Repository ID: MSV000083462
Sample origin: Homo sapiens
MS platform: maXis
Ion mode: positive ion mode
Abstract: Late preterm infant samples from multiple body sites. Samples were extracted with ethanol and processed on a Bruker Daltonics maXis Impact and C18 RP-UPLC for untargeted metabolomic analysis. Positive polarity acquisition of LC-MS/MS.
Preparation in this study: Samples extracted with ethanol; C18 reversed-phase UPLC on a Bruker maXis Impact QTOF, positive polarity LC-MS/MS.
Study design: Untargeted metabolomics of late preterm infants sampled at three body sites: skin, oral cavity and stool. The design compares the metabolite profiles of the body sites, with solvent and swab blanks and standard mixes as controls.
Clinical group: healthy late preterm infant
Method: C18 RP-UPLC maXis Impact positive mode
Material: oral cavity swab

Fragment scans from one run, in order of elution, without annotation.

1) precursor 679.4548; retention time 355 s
strong (>30%): 679.4554
medium (5-30%): 337.1028 365.1320 366.1381
weak (<5%): 184.0704 199.1452 321.1054 335.2147 338.1039 341.1858 349.1466 363.1185 364.1203 365.1866 365.2265 367.1477 367.2061 369.1720 381.1254 676.3912 677.3752 677.4361

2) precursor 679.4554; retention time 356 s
strong (>30%): 679.4554
medium (5-30%): 337.1015 365.1329
weak (<5%): 125.0943 149.0576 163.0759 184.0719 199.1442 259.1660 335.2177 336.2172 338.1034 341.1878 349.1408 363.1157 365.1951 365.2321 366.1336 367.1418 367.2060 368.2091 677.4402

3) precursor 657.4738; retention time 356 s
strong (>30%): 117.0900 175.1315 369.1926
medium (5-30%): 99.0798 118.0876 125.0956 176.1327 190.9507 213.9664 227.1254 233.1721 341.1323 341.1900 343.1225 351.1819 353.1952 370.1934 371.2063 387.1995 388.2132 453.2441 619.2188

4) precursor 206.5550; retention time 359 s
strong (>30%): 105.0342 178.9991 197.0095
medium (5-30%): 77.0398 95.0482 106.0370 116.9987 150.9848 160.9911 168.9890
weak (<5%): 56.9658 202.0104

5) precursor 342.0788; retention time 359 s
strong (>30%): 105.0331 149.0583
medium (5-30%): 106.0371 150.0620 150.9818 163.0735 168.9923 195.0081 212.9821 238.9964 265.0118 283.0230
weak (<5%): 77.0394 95.0482 95.0849 176.9971 194.9721 213.9836 220.9856 230.9919 257.0074 284.0282

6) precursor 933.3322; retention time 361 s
strong (>30%): 619.2195 620.2228
medium (5-30%): 469.0433 621.2223 637.2298
weak (<5%): 622.2216 638.2327

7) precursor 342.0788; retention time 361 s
strong (>30%): 105.0334 149.0582
medium (5-30%): 95.0496 106.0362 150.9826 163.0726 168.9924 195.0070 212.9816 230.9935 238.9979 283.0227
weak (<5%): 77.0391 150.0604 176.9969 194.9718 213.9848 220.9867 257.0073 265.0074 284.0237

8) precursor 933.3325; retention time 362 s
strong (>30%): 619.2193 620.2226
medium (5-30%): 469.0428 621.2210 637.2296
weak (<5%): 622.2228 638.2331

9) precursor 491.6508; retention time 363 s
strong (>30%): 105.0330 149.0581 334.0930
medium (5-30%): 150.0615 197.0099 215.0203 267.0510 285.0610 335.0956 371.0768 389.0868 475.1021 476.1057
weak (<5%): 106.0363 179.0001 273.0738 336.0896 345.0610 372.0796 390.0905

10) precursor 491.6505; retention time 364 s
strong (>30%): 105.0329 149.0579 334.0927
medium (5-30%): 150.0617 197.0094 215.0202 267.0509 285.0614 335.0955 371.0757 389.0865 475.1017 476.1049
weak (<5%): 106.0360 178.9994 273.0743 336.0898 345.0606 372.0797 390.0904

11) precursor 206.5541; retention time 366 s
strong (>30%): 105.0329 178.9986 197.0095
medium (5-30%): 77.0404 95.0487 106.0360 150.9816 160.9886 168.9915 184.0015
weak (<5%): 116.9984 198.0095

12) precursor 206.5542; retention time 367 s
strong (>30%): 105.0344 178.9987 197.0102
medium (5-30%): 77.0387 95.0488 106.0370 116.9977 150.9840 160.9874 168.9930 182.9736 196.9773 198.0100

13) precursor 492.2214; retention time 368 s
strong (>30%): 105.0327 149.0578 334.0920
medium (5-30%): 150.0619 197.0097 215.0193 267.0498 285.0608 335.0948 371.0757 389.0854 475.1017 476.1025
weak (<5%): 106.0364 178.9992 273.0744 336.0893 345.0581 372.0779

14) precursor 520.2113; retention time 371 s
strong (>30%): 149.0575
medium (5-30%): 105.0324 150.0615 184.0705 193.0831
weak (<5%): 99.0440 271.0704 337.1245

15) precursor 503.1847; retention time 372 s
strong (>30%): 149.0577
medium (5-30%): 105.0326 150.0611 282.0797
weak (<5%): 99.0432 193.0833 337.1261

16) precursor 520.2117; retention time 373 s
strong (>30%): 149.0574 184.0707
medium (5-30%): 105.0331 150.0612 193.0824
weak (<5%): 99.0436 124.9988 185.0737 305.0921 337.1228 517.3069

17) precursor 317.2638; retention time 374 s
strong (>30%): 105.0326 149.0576
medium (5-30%): 150.0608
weak (<5%): 106.0363

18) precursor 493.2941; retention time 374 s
strong (>30%): 105.0322 149.0573 334.0913
medium (5-30%): 150.0605 215.0188 267.0506 285.0607 335.0911 335.1651 345.0571 355.2122 371.0749 373.2204 389.0851 475.1009 476.1021 491.2914
weak (<5%): 179.0008 197.0098 261.1019 326.1598 326.6647

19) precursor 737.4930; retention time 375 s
strong (>30%): 737.4938
weak (<5%): 158.1019 337.0912 421.1820 614.2720 674.2903 675.2955 734.3091 735.3169 735.4241 735.4852

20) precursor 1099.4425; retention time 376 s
strong (>30%): 1099.4420
medium (5-30%): 1039.4213 1040.4309
weak (<5%): 119.0845 145.0997 183.1142 443.2508 503.2776 537.2702 563.2947 598.3011 623.3147 624.3110 683.3329 783.4163 859.3596 919.3864 979.4017 980.4060 1041.4249 1042.4313 1097.4277

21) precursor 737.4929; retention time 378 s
strong (>30%): 737.4921
medium (5-30%): 734.3144
weak (<5%): 149.0579 227.1240 243.1356 303.1552 321.1710 337.0985 420.2340 421.1724 423.1685 434.2099 498.1884 614.2695 673.2862 674.2892 675.2913 734.3806 734.9282 735.3068 735.4263 735.4780

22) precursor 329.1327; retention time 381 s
strong (>30%): 119.0475 149.0573 163.0727
medium (5-30%): 105.0321 120.0513 150.0601 164.0760
weak (<5%): 91.0538 106.0369

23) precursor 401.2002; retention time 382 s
strong (>30%): 345.1392 401.2000
medium (5-30%): 105.0325 149.0572 163.0737 289.0755 346.1417 399.3040
weak (<5%): 106.0358 115.9601 119.0472 197.0078 215.0200 221.0752 271.0648 285.0597 312.1883 313.0953 399.0689

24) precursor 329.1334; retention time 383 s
strong (>30%): 119.0475 149.0574 163.0726
medium (5-30%): 105.0325 164.0759
weak (<5%): 91.0534 120.0510 150.0608

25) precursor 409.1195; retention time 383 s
strong (>30%): 409.1222
medium (5-30%): 105.0342 133.0981 149.0581 163.0733 215.0202 285.0555 405.1548 407.1489

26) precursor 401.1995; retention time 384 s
strong (>30%): 105.0328 149.0570 215.0175 345.1383 401.1994
medium (5-30%): 147.0393 150.0598 151.1113 163.0710 177.0512 181.0869 197.0099 205.0864 216.0228 221.0779 271.0635 285.0702 289.0799 296.0957 311.1942 399.3036

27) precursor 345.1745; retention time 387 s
strong (>30%): 105.0322 163.0731 289.1119 345.1750
medium (5-30%): 215.0397 233.0510 290.1164
weak (<5%): 77.0401 106.0370 149.0576 158.9797 164.0759 197.0119 234.0583 289.0647 341.0998

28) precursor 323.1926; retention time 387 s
strong (>30%): 136.9976
medium (5-30%): 109.0034 155.0076
weak (<5%): 138.0005 211.0687

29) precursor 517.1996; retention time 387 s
strong (>30%): 149.0573
medium (5-30%): 105.0324 150.0606 193.0825
weak (<5%): 113.0580

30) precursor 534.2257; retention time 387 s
strong (>30%): 149.0572
medium (5-30%): 105.0318 150.0606 193.0823
weak (<5%): 113.0583 351.1388

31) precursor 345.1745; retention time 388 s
strong (>30%): 105.0320 163.0727 289.1132 345.1744
medium (5-30%): 106.0357 164.0752 215.0406 233.0499 290.1165
weak (<5%): 95.0488 95.0859 149.0562 158.9787 197.0083 210.9659 228.9725 234.0543 341.0995

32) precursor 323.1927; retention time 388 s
strong (>30%): 136.9974
medium (5-30%): 109.0033 155.0077
weak (<5%): 138.0016 211.0687

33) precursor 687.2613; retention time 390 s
strong (>30%): 345.1756 346.1810 387.1622 417.1684
medium (5-30%): 95.0483 133.0834 218.1336 276.1205 297.1269 306.1353 327.1375 337.0983 347.1537 357.1469 365.1331 387.6603 417.6737 447.1776 447.6845 477.1888 477.6932 685.3971

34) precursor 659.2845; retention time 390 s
strong (>30%): 345.1742 347.1543
medium (5-30%): 289.1130 291.0937 337.0990 346.1776
weak (<5%): 133.0859 338.1009 348.1570

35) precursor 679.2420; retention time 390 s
strong (>30%): 337.0993 365.1296
medium (5-30%): 338.1036 366.1328
weak (<5%): 367.1383 677.4254

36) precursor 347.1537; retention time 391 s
strong (>30%): 155.0655 235.0297 291.0919 347.1537
medium (5-30%): 105.0314 149.0557 160.9599 163.0689 177.0225 197.0072 215.0179 236.0347 285.0577 289.1144 292.0989 345.1724

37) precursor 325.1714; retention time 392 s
strong (>30%): 98.9830 136.9971 138.9766 156.9870
medium (5-30%): 110.9826 213.0487 215.0174
weak (<5%): 105.0322 109.0044 137.9995 155.0079 174.9967 197.0103

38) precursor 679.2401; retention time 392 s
strong (>30%): 337.0984 365.1297
medium (5-30%): 338.1020 366.1326
weak (<5%): 243.0934 367.1394 677.4316

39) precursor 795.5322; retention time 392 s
strong (>30%): 795.5312
weak (<5%): 227.1248 337.1005 339.2813 377.2155 792.4516 792.9570 793.4512 793.9620

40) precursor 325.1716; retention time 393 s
strong (>30%): 98.9829 138.9765 156.9866
medium (5-30%): 105.0321 110.9829 136.9977 155.0081 178.9980 197.0082 213.0504 215.0187
weak (<5%): 93.0689 95.0856 160.9861 163.0695 174.9972 323.1861

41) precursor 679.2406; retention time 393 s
strong (>30%): 337.0986 365.1295
medium (5-30%): 338.1019 366.1328

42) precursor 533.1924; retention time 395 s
strong (>30%): 105.0320 163.0724 362.1217 503.1297 504.1330
medium (5-30%): 106.0357 164.0756 197.0090 215.0186 359.0739 363.1243 399.1048 505.1339 521.1387
weak (<5%): 178.9982 301.1041 341.0649 400.1061 507.1224 522.1438

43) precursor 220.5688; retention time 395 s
strong (>30%): 105.0328 150.9816 178.9978 197.0092 215.0182
medium (5-30%): 77.0384 95.0469 106.0373 148.9865 151.9847 160.9881 168.9930 198.0102 216.0208
weak (<5%): 56.9684 116.9981 161.9917 164.9586 199.0122 209.0194 212.9849 219.0093

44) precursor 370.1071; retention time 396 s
strong (>30%): 105.0322 163.0723
medium (5-30%): 106.0358 150.9818 164.0751 209.0222 253.0119
weak (<5%): 77.0392 95.0478 148.9865 153.9895 168.9912 181.0111 191.0089 212.9791 230.9919 234.9977 254.0086 262.9913 317.0055 357.0376

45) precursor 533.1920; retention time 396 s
strong (>30%): 105.0321 163.0723 362.1216 503.1291 504.1320
medium (5-30%): 106.0353 164.0756 197.0084 215.0182 359.0736 363.1245 399.1047 505.1339 521.1395
weak (<5%): 178.9982 301.1036 313.0904 341.0631 400.1077 522.1426

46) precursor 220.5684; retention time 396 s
strong (>30%): 105.0323 178.9982 197.0084 215.0179
medium (5-30%): 77.0383 95.0484 106.0362 148.9848 150.9815 160.9884 168.9915 180.0034 216.0232
weak (<5%): 116.9982 130.9778 132.9700 151.9855 183.9974 198.0123 201.0022 212.9766

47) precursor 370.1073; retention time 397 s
strong (>30%): 105.0320 163.0729
medium (5-30%): 106.0357 150.9818 209.0217 212.9812 253.0111
weak (<5%): 95.0474 95.0883 156.9845 164.0761 191.0057 234.9987 262.9924 357.0337

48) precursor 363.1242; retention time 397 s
strong (>30%): 105.0322 163.0723
medium (5-30%): 106.0352 164.0758 178.9984 197.0082 215.0184
weak (<5%): 77.0394 95.0471 160.9887 216.0202 233.0288 359.0757

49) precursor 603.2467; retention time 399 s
strong (>30%): 261.1048 365.1292
medium (5-30%): 262.1093 366.1325
weak (<5%): 105.0335 133.0825 163.0708 237.1236 261.0555 337.0980 367.1367 409.0461 600.3602 601.3480 601.3727

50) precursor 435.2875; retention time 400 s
strong (>30%): 155.0673
medium (5-30%): 89.0587 101.0955 107.0682 111.0429 145.1193 156.0699 157.0828 163.1296 173.0768 217.1022 317.1899
weak (<5%): 113.0572 127.0716 129.0514 149.0583 164.1320 255.1539 261.1285

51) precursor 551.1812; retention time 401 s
strong (>30%): 149.0568
medium (5-30%): 105.0321 150.0603 193.0819

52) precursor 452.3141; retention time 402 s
strong (>30%): 155.0672 163.1296
medium (5-30%): 89.0591 101.0952 105.0317 107.0682 111.0420 145.1191 149.0557 156.0702 157.0823 173.0774 217.1017 255.1550 261.1276 295.0666 317.1888 331.1454
weak (<5%): 199.0938 273.1666 285.0614 318.1938

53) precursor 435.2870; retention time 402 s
strong (>30%): 155.0672
medium (5-30%): 89.0583 101.0954 105.0323 111.0425 113.0583 145.1204 156.0718 157.0826 163.0726 163.1290 173.0780 217.1020 261.1272 317.1912
weak (<5%): 83.0494 107.0684 127.0742 128.0753 137.0586 149.0577 255.1558

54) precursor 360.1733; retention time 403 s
strong (>30%): 105.0321 163.0720
medium (5-30%): 106.0352 164.0753 197.0083 215.0180
weak (<5%): 95.0479 160.9877 178.9978

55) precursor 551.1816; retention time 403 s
strong (>30%): 149.0567
medium (5-30%): 105.0319 150.0604 193.0820
weak (<5%): 163.0719

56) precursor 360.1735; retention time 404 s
strong (>30%): 105.0321 163.0722
medium (5-30%): 106.0353 164.0758 197.0085 215.0181
weak (<5%): 178.9981

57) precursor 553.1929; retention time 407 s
strong (>30%): 553.1950
medium (5-30%): 105.0321 106.0486 149.0571 333.0882 431.1596
weak (<5%): 121.0616 133.0838 150.0602 163.0721 164.0745 177.1122 193.0810 233.0753 315.9968 334.0912 335.0950 361.1160 388.3013 432.1606 433.1642 503.1210

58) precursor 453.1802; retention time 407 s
strong (>30%): 331.1451 453.1800
medium (5-30%): 105.0313 149.0574 160.9862 163.0715 178.9945 197.0056 215.0164 224.0634 267.0520 285.0591 285.0837 332.1448 349.0579 367.0652
weak (<5%): 95.0481 111.0614 112.0502 137.0948 198.0094 233.0743

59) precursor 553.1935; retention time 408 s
strong (>30%): 553.1932
medium (5-30%): 105.0320 106.0478 149.0566 163.0718 333.0873 431.1589
weak (<5%): 150.0603 164.0768 165.0847 193.0860 233.0720 245.1326 293.2064 301.1055 334.0038 334.0913 335.0942 388.2992 432.1656 433.1678 550.3280

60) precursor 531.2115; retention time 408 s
strong (>30%): 105.0319 163.0719 301.1033 362.1208 399.1037 503.1283 521.1381
medium (5-30%): 106.0350 149.0565 164.0753 197.0077 215.0180 261.0723 319.0417 363.1234 381.0937 400.1072 504.1322 522.1417
weak (<5%): 178.9974 209.0606 249.0908

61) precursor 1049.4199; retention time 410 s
strong (>30%): 707.2789 708.2822
medium (5-30%): 709.2825 725.2896
weak (<5%): 585.2441 603.2560 710.2855 726.2883

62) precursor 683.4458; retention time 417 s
strong (>30%): 89.0620 121.0667 133.0880 177.1148 247.2086 291.2357 680.4114 680.9140 681.4164
medium (5-30%): 80.0571 85.1038 87.0462 102.0699 124.0829 144.0789 146.0959 147.0826 155.1015 165.0930 166.0932 221.1418 248.2125

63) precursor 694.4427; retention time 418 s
strong (>30%): 89.0618 133.0879 177.1145 247.2087 291.2364 407.2096 451.2364
medium (5-30%): 85.1033 87.0468 121.0668 144.0792 147.0829 165.0935 166.0926 188.1049 221.1411 248.2132 292.2406 363.1835 495.2636 539.2896 669.3897
